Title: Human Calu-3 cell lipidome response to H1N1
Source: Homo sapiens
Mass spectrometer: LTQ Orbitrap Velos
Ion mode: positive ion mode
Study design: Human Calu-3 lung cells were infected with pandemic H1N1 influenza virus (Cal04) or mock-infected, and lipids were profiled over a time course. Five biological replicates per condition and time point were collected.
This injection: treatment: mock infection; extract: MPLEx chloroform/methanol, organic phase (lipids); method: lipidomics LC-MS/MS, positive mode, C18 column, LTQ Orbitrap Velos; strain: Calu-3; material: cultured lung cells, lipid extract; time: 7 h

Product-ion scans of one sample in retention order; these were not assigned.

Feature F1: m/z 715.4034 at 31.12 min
m/e = 603.3419 659.3617 660.1005
height = 24.4 100.0 3.3

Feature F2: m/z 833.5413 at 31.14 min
m/e = 107.0491 163.1116 184.0730 185.0768 213.0908 219.1740 380.1798 440.2190 486.2227 498.2234 546.2564 592.2649 746.4739
height = 64.8 100.0 46.0 5.0 16.3 73.3 13.0 3.2 24.0 22.5 6.0 14.9 3.8

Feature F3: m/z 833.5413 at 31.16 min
m/e = 219.1959 592.2512 648.2347 704.3308 746.7079 748.1410 815.6975
height = 3.7 100.0 95.6 38.4 5.0 3.0 11.1

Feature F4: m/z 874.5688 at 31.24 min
m/e = 508.4160 522.4685 590.3477 654.4677 655.5480 689.7281 733.8962 742.6151 784.9589 787.5037 789.5400 815.7094 816.4451 831.9338 838.5665 854.7299 856.0021 856.7852
height = 8.5 8.5 8.8 10.3 9.7 93.8 9.8 12.5 11.0 21.2 15.0 21.8 19.4 9.6 11.8 9.2 25.5 100.0

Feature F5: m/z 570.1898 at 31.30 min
m/e = 371.2040 372.1826 373.2167 509.4173 510.2406 512.4442 520.1411 521.1972 535.1610 551.3754 552.3210 553.5199 561.8680
height = 24.4 6.8 17.8 14.8 5.2 3.6 6.7 100.0 3.8 3.2 17.6 39.0 9.9

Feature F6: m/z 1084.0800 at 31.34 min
m/e = 574.9870 603.1097 667.3999 772.2349 824.7942 838.8977 891.3136 950.0007 950.8510 996.6353 999.5093 1034.7299 1039.5565 1040.3408 1047.6041 1057.6619 1066.1747 1067.0187
height = 10.8 100.0 11.0 12.8 10.9 12.8 11.1 14.2 16.9 16.7 30.5 32.0 11.2 16.4 10.7 12.5 39.8 32.2

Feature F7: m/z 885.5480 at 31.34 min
m/e = 184.0731 185.0765 221.9737 227.1996 228.2054 257.2271 267.2110 285.2207 289.6926 312.7971 341.2499 341.3065 351.8287 410.8115 486.6762 625.5254 770.5464
height = 100.0 10.5 3.3 5.7 4.4 4.5 5.1 9.5 3.6 3.5 14.5 15.1 3.5 3.4 3.1 6.1 3.1

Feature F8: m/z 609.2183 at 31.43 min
m/e = 251.1015 266.3227 356.9356 365.1903 379.3695 470.5565 491.3900 496.5330 522.8512 524.2312 548.0601 549.1330 551.1385 553.2374 565.3987 581.4760 591.3788 600.2468
height = 12.9 13.6 11.3 16.7 13.0 18.9 15.1 12.7 23.1 44.0 15.0 19.3 15.0 28.8 19.2 26.9 100.0 32.4

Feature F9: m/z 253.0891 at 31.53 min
m/e = 59.0217 137.1565 141.0977 151.0602 155.1595 169.0735 175.0132 176.9890 179.1435 192.9724 195.0616 197.1622 207.2527 209.1748 210.9735 217.1594 225.2416 235.2064
height = 22.5 5.9 4.4 7.3 6.5 10.9 21.7 8.1 4.5 39.7 53.6 12.0 9.0 9.7 93.3 17.6 4.5 100.0

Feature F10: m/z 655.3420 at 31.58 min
m/e = 543.3005 598.3078 599.3370 623.5156
height = 5.3 21.4 100.0 4.0

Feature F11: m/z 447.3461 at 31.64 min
m/e = 106.8957 113.1042 117.0098 147.1167 149.0233 161.0356 177.2270 228.1488 229.1511 259.0130 335.0448 358.8960 391.1057 407.7884 432.2948
height = 8.7 7.8 19.2 14.6 77.1 12.8 7.6 15.9 21.3 100.0 14.1 20.6 39.7 42.0 39.7

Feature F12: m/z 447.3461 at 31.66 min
m/e = 141.1648 228.1633 229.2218 241.1580 259.1110 289.1608 307.2973 349.3134 361.8777 387.1360 388.1935 389.0795 391.2298 403.0307 429.4735 430.3604 431.2073 432.3844
height = 39.4 17.8 10.8 8.0 23.9 100.0 24.9 11.4 7.2 9.1 8.8 10.1 91.8 7.7 46.8 13.3 22.7 14.3

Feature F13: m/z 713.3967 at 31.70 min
m/e = 412.2891 509.0576 533.8055 615.6410 619.3605 628.1658 628.8354 639.2193 649.9752 653.4357 654.6122 655.4606 669.1992 678.6487 683.4183 694.0800 695.3207 696.3518
height = 23.9 26.7 21.5 45.0 25.5 28.9 22.1 22.2 28.3 88.6 100.0 60.3 37.8 26.5 34.1 23.8 91.7 44.4

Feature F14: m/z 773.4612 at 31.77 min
m/e = 184.0677 185.0361 427.2870 487.4680 546.7290 553.3570 567.3198 590.6052 591.2881 599.4806 602.9705 614.4163 626.7200 669.1918 714.3893 717.9790 730.3881 755.7627
height = 100.0 57.0 21.9 17.5 20.4 18.6 22.4 13.8 15.8 12.1 15.0 17.8 13.6 15.2 13.3 21.2 24.2 61.0

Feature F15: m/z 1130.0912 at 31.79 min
m/e = 413.0808 478.1748 498.3458 575.0338 683.2767 753.3746 795.6670 858.3809 911.6776 976.7296 1032.1547 1068.8124 1082.2611 1086.7102 1097.2126 1110.7059 1112.2117 1112.9680
height = 14.9 9.9 29.2 100.0 15.1 26.2 16.2 16.8 25.5 16.0 16.5 32.5 20.6 17.3 36.9 12.2 32.5 10.9

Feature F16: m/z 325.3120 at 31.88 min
m/e = 137.0510 193.2162 205.1011 211.0135 221.1857 233.1969 235.2470 251.2480 253.1784 257.2933 265.0476 267.2253 269.1605 279.1570 281.2610 289.2869 307.1833 308.1723
height = 6.8 4.9 5.5 10.0 4.9 15.8 9.7 5.0 6.8 17.3 27.9 11.9 6.2 10.6 5.4 20.9 100.0 21.6

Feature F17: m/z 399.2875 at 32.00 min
m/e = 199.0445 255.2154 299.1250 381.2239
height = 12.8 16.2 100.0 19.1

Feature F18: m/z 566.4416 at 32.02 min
m/e = 369.3018 371.0738 460.3239 478.1176 481.0636 481.9274 492.1148 505.5885 506.1955 507.2459 508.6628 531.3629 544.2722 548.3288 549.4365 558.0614
height = 100.0 6.6 3.4 3.2 3.8 3.6 3.2 6.8 9.7 3.1 5.0 3.9 4.6 40.0 33.4 12.2

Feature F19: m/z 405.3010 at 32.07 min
m/e = 85.0719 99.1078 113.0742 141.1283 148.9608 233.0789 247.0580 261.0449 265.0965 275.1644 279.1090 289.1034 293.1485 303.2047 307.1636 345.0945 387.2648 388.1502
height = 15.5 31.7 18.4 39.4 31.0 5.5 100.0 50.8 19.1 42.0 12.3 68.5 11.2 3.7 19.4 5.5 30.1 4.7

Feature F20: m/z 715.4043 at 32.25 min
m/e = 603.3158 659.3785
height = 10.7 100.0

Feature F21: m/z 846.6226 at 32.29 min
m/e = 184.0611 509.5424 510.5085 592.5619 608.5928 639.7263 661.6746 716.2682 728.6335 752.3657 758.5873 759.5939 787.5684 810.6141 811.4908 828.5669 829.3754 830.1139
height = 22.8 12.3 7.2 6.3 11.3 11.1 73.0 7.6 12.2 6.7 7.7 23.9 51.4 19.8 9.2 100.0 14.4 9.6

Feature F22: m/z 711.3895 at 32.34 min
m/e = 365.2317 481.5435 511.1597 549.3511 591.2606 604.3708 626.0359 630.7303 648.8484 651.2106 652.5800 653.4376 654.5703 667.0391 679.5739 689.1244 692.8834 693.5924
height = 11.6 17.4 11.5 16.6 15.4 12.1 22.7 18.3 15.1 40.1 23.5 100.0 18.1 28.0 22.1 23.9 39.7 33.4

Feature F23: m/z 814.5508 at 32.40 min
m/e = 184.0625 207.9919 596.3907 605.6200 629.7809 674.5353 690.4692 714.0328 716.9586 718.3085 727.6176 751.7455 754.5261 755.6719 771.4658 778.6349 796.6405 797.5135
height = 100.0 21.9 23.0 17.8 67.3 44.2 20.3 17.4 37.8 36.4 62.8 24.8 24.5 89.3 25.3 23.6 97.4 50.4

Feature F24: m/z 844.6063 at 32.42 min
m/e = 184.0024 508.4217 510.4807 606.4752 646.4076 648.4836 659.7391 783.8545 785.5457 808.6549 826.6090 827.5912
height = 12.7 18.3 4.3 4.3 3.1 5.9 14.9 5.0 13.0 10.5 100.0 7.7

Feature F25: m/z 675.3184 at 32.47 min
m/e = 165.0308 184.0730 185.0766 323.1379 353.1872 675.3173
height = 1.0 18.6 2.4 1.6 3.6 100.0

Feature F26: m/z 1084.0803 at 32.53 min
m/e = 477.7934 568.3702 576.7847 603.1924 798.9631 822.5214 953.6262 997.7373 998.6427 1010.9838 1037.5627 1039.7399 1040.4399 1042.5449 1054.2944 1065.8352 1067.0044 1077.3800
height = 6.7 15.3 19.0 16.6 29.4 15.1 42.7 22.6 25.8 24.4 19.1 39.2 30.3 52.4 28.8 100.0 84.0 12.2

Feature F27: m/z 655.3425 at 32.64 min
m/e = 117.0101 189.0310 241.0628 245.0937 246.0975 353.1882 354.1917 355.1935 383.1991 385.2055 391.1074 392.1106 393.1137 418.1635 447.1688 448.1732 449.1750 655.3400
height = 100.0 28.7 20.0 48.6 35.5 33.5 51.4 45.6 18.5 31.1 26.4 56.2 48.8 25.5 29.5 81.8 86.9 91.5

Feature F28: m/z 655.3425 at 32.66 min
m/e = 325.2332 353.2627 354.1869 355.2800 384.2829 385.2697 391.1039 392.1232 393.1051 447.1724 448.1668 449.1854 449.9646 599.3428 619.3460 637.3995 638.3029
height = 3.5 4.2 8.0 3.0 5.9 3.8 18.2 22.3 16.4 35.9 88.2 100.0 3.8 25.5 3.7 4.0 3.6

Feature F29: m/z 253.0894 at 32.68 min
m/e = 123.1175 135.1465 147.1174 151.0844 155.2040 169.0892 175.0051 176.9890 179.2030 193.1382 194.1505 195.0323 197.1497 207.2615 209.0950 210.9694 217.2358 235.1765
height = 3.4 3.1 5.6 4.3 4.2 11.3 9.7 15.5 8.8 36.3 3.5 63.7 6.7 16.7 3.6 72.8 20.3 100.0

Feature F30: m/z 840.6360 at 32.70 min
m/e = 184.0706 207.9928 227.1632 606.2382 620.4094 622.2964 633.7521 655.6792 717.7339 742.6130 753.6204 755.5637 781.6528 782.7537 784.5918 804.8059 822.7404 823.6525
height = 8.9 4.8 100.0 4.2 4.3 5.1 7.0 11.7 7.2 6.8 6.2 16.6 14.5 8.9 6.6 4.3 25.1 13.8

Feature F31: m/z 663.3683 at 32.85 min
m/e = 551.3098 578.5278 603.4200 605.3398 607.3787 618.6955 619.6010 644.8591 645.5569
height = 6.5 4.4 5.0 100.0 74.0 3.3 3.2 3.2 7.3

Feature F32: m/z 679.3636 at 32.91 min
m/e = 184.1870 425.3193 543.3101 559.3268 573.6179 589.8776 594.5820 597.5504 606.0654 607.3260 617.7902 619.4000 621.3801 635.0880 660.8358 661.5564 662.5314 670.5228
height = 18.9 7.6 8.1 7.3 9.5 10.4 13.5 7.2 8.8 7.8 7.1 23.6 68.3 18.6 7.0 33.3 100.0 14.7

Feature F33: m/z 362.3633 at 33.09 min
m/e = 140.0245 151.1288 160.1610 181.1306 204.2291 242.2879 260.7080 282.0054 294.1092 302.2496 303.2208 304.2224 307.1356 320.3147 326.2599 342.3819 344.2335 345.2219
height = 19.3 10.1 10.8 12.1 22.3 9.0 13.8 13.6 20.3 17.2 11.6 35.3 22.5 25.8 8.6 11.9 83.0 100.0

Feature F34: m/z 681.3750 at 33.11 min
m/e = 184.0730 224.9407 255.7632 262.2524 263.2564 279.2402 322.8802 330.7098 350.7522 375.2192 377.0915 621.3098 622.3139
height = 7.5 3.1 3.1 15.5 3.3 3.5 4.1 3.1 3.3 3.0 4.8 100.0 5.0

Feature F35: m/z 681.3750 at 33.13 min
m/e = 337.1109 427.4798 496.5452 510.0308 593.5951 599.9169 621.3901 622.4093 625.4084 627.2264 636.9552 638.4551 639.2240 645.3052 646.2681 649.5228 663.5176 664.4667
height = 6.2 4.0 4.1 8.3 4.0 4.0 100.0 30.2 5.3 5.2 6.3 13.1 4.2 6.9 5.3 6.9 29.2 7.0

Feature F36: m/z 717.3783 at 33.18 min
m/e = 97.0759 111.0927 184.0728 185.0766 202.8402 217.1573 219.1740 238.9728 240.1675 364.8126 406.1170 509.1685 621.2885 706.7507
height = 21.3 5.6 100.0 6.4 5.5 8.8 60.8 5.7 5.4 6.3 5.0 7.0 5.8 5.8

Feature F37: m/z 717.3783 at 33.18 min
m/e = 219.1730 365.9822 379.4425 388.8359 392.2861 402.7117 513.0621 556.2421 607.3812 620.4276 621.3739 629.0849 645.2106 657.6038 670.4746 673.6781 688.0210 699.0393
height = 27.2 40.4 59.7 52.6 95.2 65.6 28.3 24.4 29.7 35.9 64.0 34.7 70.0 23.9 30.4 98.8 37.0 100.0

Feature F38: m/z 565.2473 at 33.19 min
m/e = 215.0764 241.1365 271.1620 279.0640 335.1405 453.1184 509.1719
height = 4.0 3.9 10.9 5.9 18.8 7.3 100.0

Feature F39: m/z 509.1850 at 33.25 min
m/e = 223.0461 279.1476 397.0890 453.1496
height = 12.1 8.5 4.8 100.0

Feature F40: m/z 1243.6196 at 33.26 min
m/e = 271.1162 335.2494 621.4892 622.4181 623.3710 639.0293 1144.8184 1158.4901 1215.4252
height = 3.1 3.1 62.8 100.0 37.8 3.9 4.1 5.4 3.8

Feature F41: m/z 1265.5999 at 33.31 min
m/e = 643.3010 644.3621 645.2852
height = 49.2 100.0 64.7

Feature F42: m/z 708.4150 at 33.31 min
m/e = 172.2011 178.1762 181.8254 184.0727 185.0768 221.1536 264.7207 279.1143 407.8972 453.0994 478.8579 483.3494 499.0626 509.1776 522.2931 543.5150 565.2345 621.3069
height = 4.4 4.9 4.7 100.0 8.5 3.9 3.8 4.1 5.0 7.2 3.8 4.5 4.6 13.0 4.7 3.9 6.7 22.8

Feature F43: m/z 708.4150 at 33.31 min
m/e = 184.0494 211.0861 239.1990 297.3229 301.1833 365.9739 379.8537 484.3268 501.1546 546.3446 583.5417 621.3802 635.1145 643.3303 648.4143 651.8085 680.7122 690.3630
height = 96.2 31.3 20.5 25.7 20.6 53.6 11.9 50.4 11.4 68.8 32.6 100.0 30.4 44.3 61.2 78.7 50.1 29.8

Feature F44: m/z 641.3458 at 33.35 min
m/e = 301.0822 341.3297 411.2124 433.2285 434.3322 435.0126 511.4102 532.2726 552.4464 567.3853 581.4703 585.2472 605.4323 624.3185 626.3212 630.2701 632.0948 634.9821
height = 16.8 6.1 5.2 6.1 6.8 6.5 11.9 11.2 11.8 9.0 15.6 42.0 10.0 100.0 10.7 19.6 9.9 6.1

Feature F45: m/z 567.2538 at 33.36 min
m/e = 215.2288 216.1380 271.2473 272.1819 273.1685 279.1636 335.2342 336.1844 337.0769 378.0831 454.1733 455.1671 510.1758 511.2372
height = 4.8 4.0 4.7 5.4 7.1 4.8 6.4 10.3 13.0 4.7 5.4 5.9 33.5 100.0

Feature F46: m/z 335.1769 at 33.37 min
m/e = 213.1282 215.1375 223.0432 243.2204 255.2225 271.2413 277.1518 279.0958 281.0987 283.1741
height = 4.7 5.1 19.6 46.9 3.2 36.3 8.2 100.0 4.7 5.1

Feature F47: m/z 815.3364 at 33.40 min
m/e = 333.0969 462.3332 558.3008 559.3326 588.7325 715.8331 717.6250 731.0139 757.8330 759.6047 786.2103 797.6387
height = 68.7 92.9 42.7 42.2 91.3 45.6 60.8 35.8 54.7 81.3 42.1 100.0

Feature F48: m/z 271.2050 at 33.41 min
m/e = 145.1359 159.1249 213.2287 215.1819 228.8892
height = 4.6 30.7 8.0 100.0 3.3

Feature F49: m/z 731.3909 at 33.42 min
m/e = 184.0802 409.4115 552.5084 643.3265 647.3580 674.6095 678.2427 679.5400 689.6257 704.7480 724.3955
height = 20.7 18.9 22.6 100.0 53.4 97.1 16.1 20.5 19.8 43.4 22.8

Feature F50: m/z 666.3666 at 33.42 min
m/e = 147.1166 215.1425 223.0512 244.9973 271.2053 279.1140 335.1767 377.0912 397.0593 433.1534 453.1219 509.1845 565.2473 621.3092
height = 4.8 7.8 23.1 3.6 11.4 23.9 8.7 5.7 3.9 31.8 26.0 52.8 6.4 100.0

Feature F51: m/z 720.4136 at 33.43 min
m/e = 100.1122 184.0731 621.3100
height = 100.0 41.2 5.5

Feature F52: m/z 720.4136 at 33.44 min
m/e = 255.1174 368.1844 379.1149 383.4705 512.8298 513.9448 532.1571 621.3444 627.1660 637.3070 660.3597 661.2792 662.0094 662.9689 680.5824 702.5409 703.3599 710.9474
height = 29.4 21.6 43.1 74.6 32.1 26.8 29.4 55.9 76.0 16.9 16.7 66.6 28.3 49.0 64.4 25.2 100.0 98.3

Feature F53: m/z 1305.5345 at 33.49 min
m/e = 629.1686 667.1995 668.2029 669.1992 683.2305 684.2341 685.2306
height = 6.0 4.6 7.4 26.2 15.7 25.6 100.0

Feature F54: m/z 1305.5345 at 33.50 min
m/e = 669.2513 683.2933 684.2997 685.2305 685.9656
height = 3.0 35.5 49.6 100.0 3.6

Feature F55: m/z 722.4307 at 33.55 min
m/e = 184.0937 317.1926 327.2702 411.2904 425.2659 440.3920 475.4126 518.1487 533.4684 576.8983 623.4969 630.8208 661.2433 663.2572 677.4210 704.9572 705.5966 706.2764
height = 21.6 18.1 41.2 31.8 26.2 22.3 19.3 17.2 31.4 17.6 34.6 41.4 27.3 100.0 24.5 22.9 80.1 20.8

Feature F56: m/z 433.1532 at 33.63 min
m/e = 159.0794 215.2185 221.0130 223.0775 226.9567 244.9809 279.1309 321.0511 377.0081
height = 3.2 14.8 4.0 6.4 4.0 16.6 31.3 34.7 100.0

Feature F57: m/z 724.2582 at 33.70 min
m/e = 103.0614 184.0729 667.1996 683.2305
height = 20.0 13.9 5.6 100.0

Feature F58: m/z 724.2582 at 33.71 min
m/e = 184.1025 324.2971 450.4348 453.4245 469.3972 478.6898 496.4359 497.4078 599.8514 625.5841 626.6948 662.6887 663.6005 664.4996 665.5145 691.6881 705.5327 706.5513
height = 20.7 17.9 12.3 20.8 28.6 12.9 37.0 54.7 65.4 100.0 15.4 11.2 42.3 17.0 25.1 11.3 35.3 68.5

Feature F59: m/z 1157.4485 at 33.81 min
m/e = 481.0787 683.2300 684.2336 685.2298 1101.3822
height = 7.9 8.0 16.7 100.0 27.0

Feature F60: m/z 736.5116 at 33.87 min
m/e = 184.0071 480.3950 595.6122 680.1106 717.8311 718.7756
height = 100.0 3.6 3.1 10.7 8.0 3.2

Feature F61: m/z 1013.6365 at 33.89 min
m/e = 393.3604 643.4231 730.0513 773.1373 916.6281 927.4844 928.8101 931.6841 953.7112 957.2939 969.5762 970.5132 977.8082 978.5717 986.6045 995.0997 995.8267 1004.1053
height = 17.2 100.0 10.1 11.1 10.7 9.0 41.0 9.8 14.0 12.4 31.6 11.8 12.9 11.9 17.0 11.8 25.6 8.6

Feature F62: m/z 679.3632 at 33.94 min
m/e = 184.0525 266.3326 281.7949 292.3281 299.0788 309.1633 435.3078 464.2869 478.2964 567.1776 583.6553 618.5797 619.5245 633.6942 637.6035 642.7133 661.4522 662.6152
height = 21.9 7.4 5.3 5.3 7.6 8.0 5.3 11.2 6.2 7.9 6.6 15.8 6.7 8.3 6.4 5.7 100.0 31.9

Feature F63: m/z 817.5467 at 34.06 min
m/e = 120.9664 163.1119 184.0730 185.0764 219.1742 337.2758 339.2901 451.0951 479.2169 505.2975 533.0323
height = 7.9 15.9 100.0 12.8 65.9 4.8 8.3 3.2 3.9 3.3 3.1

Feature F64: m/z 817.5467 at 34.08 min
m/e = 184.0437 219.1324 409.3369 431.2515 457.3043 459.2674 479.2683 481.3017 482.2623 507.2480 576.2616 631.8425 632.5131 688.5012 757.5773 758.5970 772.9625 799.7135
height = 14.4 12.6 13.0 10.4 29.8 13.9 23.2 15.8 13.1 12.0 69.7 23.9 100.0 22.0 9.7 7.9 12.8 13.9

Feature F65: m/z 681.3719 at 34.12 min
m/e = 154.0409 421.1561 425.4646 427.8475 511.8308 561.9214 583.7342 600.5339 621.2557 622.4717 623.2352 635.9485 637.1496 638.6585 653.5297 661.7847 663.1483 663.9866
height = 30.4 39.5 48.5 33.3 36.6 48.8 80.2 42.0 62.1 47.9 27.1 27.3 62.8 55.6 33.8 25.3 73.2 100.0

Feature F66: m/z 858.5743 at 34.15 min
m/e = 183.9688 521.3210 573.2726 598.5705 624.2217 651.4519 673.5421 734.5985 771.5798 773.8368 798.2437 799.6670 801.6572 814.4780 815.5916 826.4999 840.6215 841.3920
height = 100.0 12.4 10.4 16.0 9.2 12.5 25.8 14.1 42.1 13.9 18.1 27.6 11.0 19.6 8.7 10.1 44.8 16.4

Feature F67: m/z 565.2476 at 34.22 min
m/e = 104.1069 159.0799 184.0724 213.1631 215.1425 223.0513 241.0621 243.1742 271.2052 279.1140 297.1255 335.1768 377.0911 397.0611 424.3857 453.1223 509.1844 565.2463
height = 68.9 15.5 16.1 11.6 46.8 82.7 9.8 11.8 65.8 81.4 9.9 32.3 23.7 10.3 32.4 67.1 100.0 48.3

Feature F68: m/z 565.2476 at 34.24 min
m/e = 241.1391 271.2061 279.0779 335.1794 371.1265 423.4136 424.4309 453.1562 504.5905 505.4635 509.1899 546.4808 547.4124 548.3562
height = 3.8 10.3 7.9 18.7 7.4 6.4 25.8 5.6 5.1 4.9 100.0 14.4 88.0 12.2

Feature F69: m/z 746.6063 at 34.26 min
m/e = 183.9748 185.0313 547.4156 605.6744 728.6077 729.5389
height = 100.0 5.2 7.2 4.5 8.9 6.8

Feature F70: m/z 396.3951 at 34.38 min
m/e = 108.9985 196.9298 206.2581 223.1235 246.1235 256.1295 311.0425 318.2866 323.3332 340.1941 341.0918 351.3196 353.1631 354.2086 355.3342 360.0134 378.2919 379.3673
height = 13.3 19.9 14.5 25.4 13.3 30.4 12.1 17.1 15.8 22.1 22.9 20.5 17.4 36.5 13.5 21.1 100.0 86.6

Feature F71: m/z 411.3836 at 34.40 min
m/e = 109.0597 127.0671 211.2239 217.0471 262.1885 273.0498 279.3395 323.1507 325.9829 351.1425 353.0643 355.2099 365.3308 369.0797 369.6861 375.0423 393.3761 395.7164
height = 66.0 54.6 9.7 32.3 4.3 4.2 3.9 6.8 8.6 7.7 5.0 4.1 5.3 100.0 4.3 6.5 89.1 5.4

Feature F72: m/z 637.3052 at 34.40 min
m/e = 147.1166 184.0725 337.0232 393.0855 469.1175 525.1790 581.2416 637.3047
height = 3.8 4.2 16.5 28.5 9.5 55.9 100.0 11.6

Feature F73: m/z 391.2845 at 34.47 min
m/e = 113.1507 148.9671 166.9918 260.9926 279.1211
height = 26.8 83.7 16.3 19.3 100.0

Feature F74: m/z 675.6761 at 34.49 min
m/e = 176.1168 183.9796 184.9971 385.2171 470.3577 493.1988 522.3469 545.5969 547.8008 573.2747 590.4776 591.3185 602.4714 613.0836 615.1978 639.7070 657.3898 658.4399
height = 21.2 47.5 17.8 25.8 15.6 20.1 18.2 15.3 30.9 17.8 44.4 22.4 19.9 59.3 52.8 24.2 100.0 66.1
